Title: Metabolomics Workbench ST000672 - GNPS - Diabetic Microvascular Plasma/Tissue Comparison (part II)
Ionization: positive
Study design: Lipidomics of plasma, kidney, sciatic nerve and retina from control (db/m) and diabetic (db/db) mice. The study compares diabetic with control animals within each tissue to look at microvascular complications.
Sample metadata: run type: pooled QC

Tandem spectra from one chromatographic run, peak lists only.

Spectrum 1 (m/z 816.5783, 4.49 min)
125.0001 5
184.0729 142
185.0736 8
712.4524 7
712.4911 10
728.4797 16
780.5405 15
782.5651 69
798.5518 166
816.5729 999

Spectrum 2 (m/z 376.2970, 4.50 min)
88.1110 137
123.1124 41
250.1183 29
255.9601 29
256.9632 314
293.1639 94
313.2477 97
316.0204 227
330.9921 299
341.2244 101
341.2990 422
359.1863 35
359.2077 35
359.3113 104
376.2962 999

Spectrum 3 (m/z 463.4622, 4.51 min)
58.0686 16
84.0809 10
88.1108 9
100.1101 12
123.1150 26
177.0910 10
180.0033 22
247.0668 14
248.0550 16
289.2908 11
307.2964 23
324.3192 30
324.3389 13
390.3723 135
403.2896 41
417.3502 11
428.2538 235
445.3755 58
446.1182 11
446.2682 11
446.4377 25
463.4601 999

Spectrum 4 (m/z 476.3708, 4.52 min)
88.1138 553
100.1118 196
296.1954 901
364.1668 999

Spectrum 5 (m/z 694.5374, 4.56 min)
579.5342 999
694.5277 290

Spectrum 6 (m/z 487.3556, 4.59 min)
59.0638 80
97.0758 77
283.2646 44
349.2505 49
469.3633 999
487.3525 778

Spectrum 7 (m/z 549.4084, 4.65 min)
133.0993 73
137.0948 28
159.1129 31
197.1291 36
204.9804 56
211.1490 28
223.1475 37
283.2082 33
317.1040 170
318.1055 38
332.2434 32
335.1311 41
349.2504 28
361.2509 33
377.1188 58
395.4032 29
429.3176 28
455.3337 29
469.3468 48
489.2492 388
531.4031 30
549.4082 999

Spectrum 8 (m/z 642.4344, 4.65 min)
105.0715 30
239.2398 76
369.3593 56
385.2967 281
386.1634 101
445.3441 83
487.3231 49
487.3448 97
505.3484 605
522.3986 95
582.3105 248
582.4373 266
600.4276 288
601.4377 999
606.4643 72
625.4161 245
625.4296 37
642.4337 952

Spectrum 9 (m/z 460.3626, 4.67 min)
88.1142 38
159.0629 291
264.2420 28
267.2607 28
283.2591 57
348.2868 63
383.3158 757
400.2340 25
443.3905 27
460.3610 999

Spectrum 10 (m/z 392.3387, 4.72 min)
71.0870 31
149.0237 999
150.0269 505
167.0347 126
168.0370 64
279.1592 38
280.1614 70
392.3379 49

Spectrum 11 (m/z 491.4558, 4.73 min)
55.0586 9
59.0641 8
83.0876 20
84.0848 12
100.1137 232
101.1140 122
123.1182 43
261.1430 10
352.3187 28
390.3755 20
392.2927 8
418.3709 175
489.8984 16
491.4557 999

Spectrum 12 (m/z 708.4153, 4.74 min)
88.1128 144
184.0719 13
503.4551 34
593.5192 39
623.4271 12
648.3524 16
708.4130 999

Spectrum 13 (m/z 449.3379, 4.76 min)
59.0631 546
350.3421 100
449.3387 999

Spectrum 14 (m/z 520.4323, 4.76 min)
88.1145 280
100.1148 49
101.1178 66
102.1284 765
130.1561 75
184.0730 505
281.0546 111
371.0914 191
414.2845 67
460.0486 141
502.3246 148
503.2868 74
503.3976 148
520.4294 999

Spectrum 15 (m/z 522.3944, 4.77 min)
86.0997 11
88.1119 22
102.1251 12
132.1370 200
155.0090 17
184.0764 48
350.3757 357
368.3750 52
368.3921 118
448.3470 72
487.3706 14
504.3408 28
504.3715 113
504.3994 14
522.3893 999

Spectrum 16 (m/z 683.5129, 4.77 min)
59.0622 8
413.2625 18
460.4484 11
500.4410 196
623.2725 10
623.3137 22
623.4374 51
624.4338 251
683.5037 999

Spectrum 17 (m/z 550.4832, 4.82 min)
88.1139 234
100.1144 43
132.1401 80
165.0914 374
235.1622 44
317.1083 218
318.1119 167
378.1252 61
378.3910 70
429.3677 209
487.4467 96
490.2561 658
497.4332 228
497.4655 80
507.3841 195
507.4184 81
515.4399 240
515.4893 49
532.4131 267
533.4639 175
533.4963 50
550.4883 999

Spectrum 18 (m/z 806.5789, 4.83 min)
184.0725 136
413.2572 9
414.2672 9
415.2638 18
416.2639 9
621.5372 9
623.4993 32
623.5164 10
623.5287 11
647.5040 19
721.5174 11
746.4131 8
746.4838 18
747.4946 70
747.5183 27
788.5548 249
806.5685 999

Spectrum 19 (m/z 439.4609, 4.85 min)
59.0644 51
88.1136 999
239.1532 92
240.1502 137
338.2100 42
352.3647 399
379.2590 207
398.2924 126
422.3295 104
422.3629 62
439.4670 551

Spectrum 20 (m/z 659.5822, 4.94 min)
102.1290 134
184.0719 23
517.3879 13
560.4743 121
599.4100 69
599.4365 343
601.4274 28
601.4516 28
641.5219 57
659.5798 999

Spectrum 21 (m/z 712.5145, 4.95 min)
88.1133 115
184.0910 16
514.4401 9
529.4824 22
695.5048 61
712.5127 999

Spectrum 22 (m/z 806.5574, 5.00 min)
184.0714 66
414.2703 14
415.2747 17
416.2785 9
621.5485 5
623.5040 58
647.4989 8
662.4604 5
665.4481 5
708.5710 13
721.5165 6
747.4897 106
788.5566 121
803.9799 6
806.5658 999

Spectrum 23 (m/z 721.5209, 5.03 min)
184.0731 42
205.0876 9
313.1384 8
538.4572 107
538.4861 8
661.3091 8
662.4471 128
721.5171 999

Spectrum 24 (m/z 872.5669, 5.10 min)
184.0727 24
638.4612 7
689.5139 131
694.5278 8
695.0057 9
695.0308 7
695.5150 9
697.5120 8
697.5267 7
698.5273 30
796.5607 14
796.5796 8
809.6866 19
812.4592 12
812.4897 12
813.4490 6
813.5009 147
814.5640 29
814.6105 5
842.9543 9
854.6105 34
872.5711 999

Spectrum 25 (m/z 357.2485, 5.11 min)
93.0696 31
118.9211 104
162.9492 335
184.0675 101
222.0132 63
236.2356 147
264.2654 181
283.2674 71
338.9707 59
342.2307 39
348.2455 337
357.2477 999

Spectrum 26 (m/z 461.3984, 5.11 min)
131.0895 59
149.0953 29
151.0795 20
153.0533 39
155.0678 40
173.1329 16
175.1560 32
177.0919 171
184.0818 32
191.1446 44
201.1270 34
207.1422 34
303.2299 41
331.2635 43
345.3003 30
387.3546 31
401.2242 32
401.2383 16
401.3726 16
419.3498 211
429.3740 480
461.3987 999

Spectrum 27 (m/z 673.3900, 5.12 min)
184.0719 999
413.2764 59
513.4121 65
638.4819 292

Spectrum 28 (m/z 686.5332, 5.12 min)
184.0738 416
474.4727 52
492.4760 41
514.4583 276
515.4637 39
638.4510 427
639.4509 91
675.5402 999
676.5491 231
686.5275 382

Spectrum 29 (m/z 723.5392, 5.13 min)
184.0733 31
185.0791 11
540.4724 170
664.4648 233
723.5359 999

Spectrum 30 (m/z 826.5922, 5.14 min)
184.0735 187
808.5820 999
826.5898 726

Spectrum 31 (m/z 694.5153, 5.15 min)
184.0783 12
252.2327 8
264.2781 9
280.2648 18
281.2613 7
346.0029 20
418.2078 14
448.7872 21
474.4667 127
475.4713 9
492.4791 139
493.4820 19
579.5350 182
610.3939 7
624.4062 22
628.4118 11
635.4672 9
654.4102 52
664.9769 80
665.4695 23
692.3450 15
694.5132 999

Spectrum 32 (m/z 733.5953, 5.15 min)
184.0730 299
675.5430 999
733.5920 211

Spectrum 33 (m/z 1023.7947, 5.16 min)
184.0727 213
514.4590 73
638.4539 172
639.4494 34
675.5440 999
676.5278 43
676.5550 99
686.5176 35
697.5258 827
698.5241 94
698.5504 43
778.0670 35
1023.7921 897

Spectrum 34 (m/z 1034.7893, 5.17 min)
514.4564 58
638.4497 210
697.5243 999
698.5266 124
1034.7899 379

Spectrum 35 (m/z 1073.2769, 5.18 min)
514.4595 70
638.4489 236
639.4642 40
681.5681 62
697.5226 999
698.4999 37
698.5237 262
707.5500 32
723.5383 96
1042.7750 112
1043.2556 48
1073.2865 644

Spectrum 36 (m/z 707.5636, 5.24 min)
184.0735 15
280.2616 7
492.4762 10
494.4831 7
500.4820 25
518.4926 12
524.5027 119
648.4948 202
677.9836 16
680.4350 7
707.5651 999

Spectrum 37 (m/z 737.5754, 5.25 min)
184.0728 298
185.0755 10
596.4760 16
678.5004 12
679.5103 160
723.5474 9
737.5762 999

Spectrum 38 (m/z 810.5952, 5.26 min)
184.0730 224
625.5193 43
752.5250 75
792.5848 695
810.5954 999

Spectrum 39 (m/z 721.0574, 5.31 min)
184.0727 191
262.2509 114
280.2636 227
346.0139 118
461.7885 172
462.2867 133
500.4797 999
501.4856 625
518.4907 877
519.4977 507
636.4050 77
637.4068 69
651.4173 76
655.4192 76
662.4614 64
680.4297 241
681.4392 282
690.9878 107
691.4938 860
691.9976 168

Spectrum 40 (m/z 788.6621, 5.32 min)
184.0722 224
599.5004 121
701.5564 999

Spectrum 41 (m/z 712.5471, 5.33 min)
184.0736 683
185.0788 30
453.7928 35
500.4844 80
518.4922 94
529.4778 186
540.4726 269
571.4686 37
652.4675 31
653.4705 151
664.4719 451
665.4727 56
683.0028 32
695.5125 32
700.4908 47
701.4982 45
701.5635 999
702.5634 244

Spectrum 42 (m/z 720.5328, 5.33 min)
86.0974 6
184.0739 32
185.0766 7
262.2452 6
280.2605 12
346.0130 11
370.2575 9
432.2452 7
461.7889 24
500.4828 116
501.4750 6
518.4935 84
519.4888 8
654.4196 14
680.4359 44
681.4250 7
690.9962 75
691.4918 34
695.4752 6
718.2283 6
720.5328 999

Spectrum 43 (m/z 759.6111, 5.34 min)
184.0732 247
701.5583 999
759.6128 150

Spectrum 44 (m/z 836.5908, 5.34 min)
184.0735 162
776.5060 32
778.5348 999
818.6012 182
836.5995 574

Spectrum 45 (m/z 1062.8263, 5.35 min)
184.0731 132
540.4707 79
664.4660 148
700.5103 50
701.5563 999
702.5608 138
712.5448 39
723.5407 929
724.5419 283
725.5522 40
1062.8132 970

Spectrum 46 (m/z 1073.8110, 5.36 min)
540.4714 67
664.4645 166
723.5403 999
724.5430 155
1073.8145 443

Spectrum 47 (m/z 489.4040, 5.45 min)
59.0637 197
165.0927 48
169.0921 9
177.0857 19
317.1258 59
416.3384 75
416.3625 14
429.3765 88
431.3463 19
431.3661 29
454.3671 40
472.3493 41
489.4066 999

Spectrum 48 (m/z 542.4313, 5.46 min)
114.0678 215
165.0904 99
180.9783 13
196.9771 20
222.9913 61
225.0082 207
235.0270 51
235.0391 68
240.9990 15
243.0091 22
253.0439 69
447.1245 51
477.2917 63
495.2839 43
507.3287 424
507.3625 22
525.3571 99
542.4342 999

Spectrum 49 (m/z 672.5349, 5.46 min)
224.2336 36
236.2353 331
264.2616 91
399.2392 144
474.4642 257
492.4786 541
510.4737 36
510.4954 190
637.4592 273
637.5154 61
654.5308 999
655.4448 103
655.5116 62
672.5272 295

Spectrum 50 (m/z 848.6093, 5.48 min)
184.0728 102
250.2517 185
264.2685 38
476.4906 39
488.4785 76
506.4919 518
524.4998 96
665.5120 569
712.5406 31
788.5353 133
789.5056 999
830.5927 794

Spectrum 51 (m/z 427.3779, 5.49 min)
139.1072 367
165.0863 165
185.1169 794
297.2408 32
315.2574 325
367.2661 140
397.2663 109
427.3744 999

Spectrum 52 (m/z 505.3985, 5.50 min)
59.0635 382
59.0710 49
219.1729 332
431.3662 66
432.3824 999
432.4251 200
488.4961 212
503.8664 216
505.4012 951

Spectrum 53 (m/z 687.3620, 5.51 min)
184.0613 583
184.0767 999

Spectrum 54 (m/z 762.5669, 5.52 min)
184.0739 304
337.2763 49
621.4844 772
704.5235 999
724.5718 32

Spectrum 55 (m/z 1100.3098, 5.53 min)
528.4618 53
528.4829 66
652.4588 108
653.4719 44
689.5604 64
690.5526 28
690.5817 28
711.5364 417
712.5015 17
712.5378 188
712.5768 17
713.5543 42
717.5985 23
723.5164 19
723.5386 54
741.4352 23
749.5464 41
750.5425 18
800.5099 78
800.5379 59
1097.2720 21
1100.3049 999

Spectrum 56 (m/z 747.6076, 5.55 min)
184.0732 537
689.5605 976
747.6002 999

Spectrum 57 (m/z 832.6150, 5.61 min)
184.0730 614
185.0759 71
262.0521 45
519.4896 59
520.4927 100
550.3499 37
563.3572 34
647.4513 118
649.5209 86
676.4525 34
687.4835 101
730.5417 56
731.5355 203
750.5533 31
772.5248 40
773.5124 166
774.5630 999
814.6190 157

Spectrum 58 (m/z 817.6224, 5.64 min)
184.0731 113
730.5366 999

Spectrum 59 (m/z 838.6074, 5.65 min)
184.0721 145
697.5070 108
780.5518 999
820.6160 63

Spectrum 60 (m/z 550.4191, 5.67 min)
88.1098 14
155.0082 9
229.1823 25
378.4092 279
380.3510 18
396.4237 107
429.3741 19
446.4017 13
476.3892 20
490.2668 27
507.3911 48
515.3880 34
515.4093 83
519.4911 14
532.4097 197
532.4372 42
533.4047 21
533.4250 14
533.4552 28
550.4224 999

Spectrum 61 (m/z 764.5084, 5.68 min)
184.0733 999
185.0757 228
579.5295 544
579.5596 88
581.4346 96
581.4625 267
621.4881 79
622.4926 106
623.4940 954
666.4913 62
705.4621 252
706.5842 148
725.5607 186
726.5480 129
727.5628 193
730.5284 455
730.5605 119
731.5381 486
731.5627 79
752.5229 131
754.5188 73
756.5449 73

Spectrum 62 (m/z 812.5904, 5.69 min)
184.0717 344
671.5020 34
754.5377 999
794.6008 553
812.5906 846

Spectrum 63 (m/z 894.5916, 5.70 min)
184.0735 101
504.4355 7
527.3224 20
617.5215 10
634.5338 7
693.4318 13
711.5146 16
752.4828 8
752.5120 24
780.5168 11
781.5483 8
807.5684 108
818.5718 6
826.5138 6
834.4758 47
834.5338 11
834.5676 6
835.5024 9
836.5631 23
842.5518 9
876.5894 15
894.5941 999
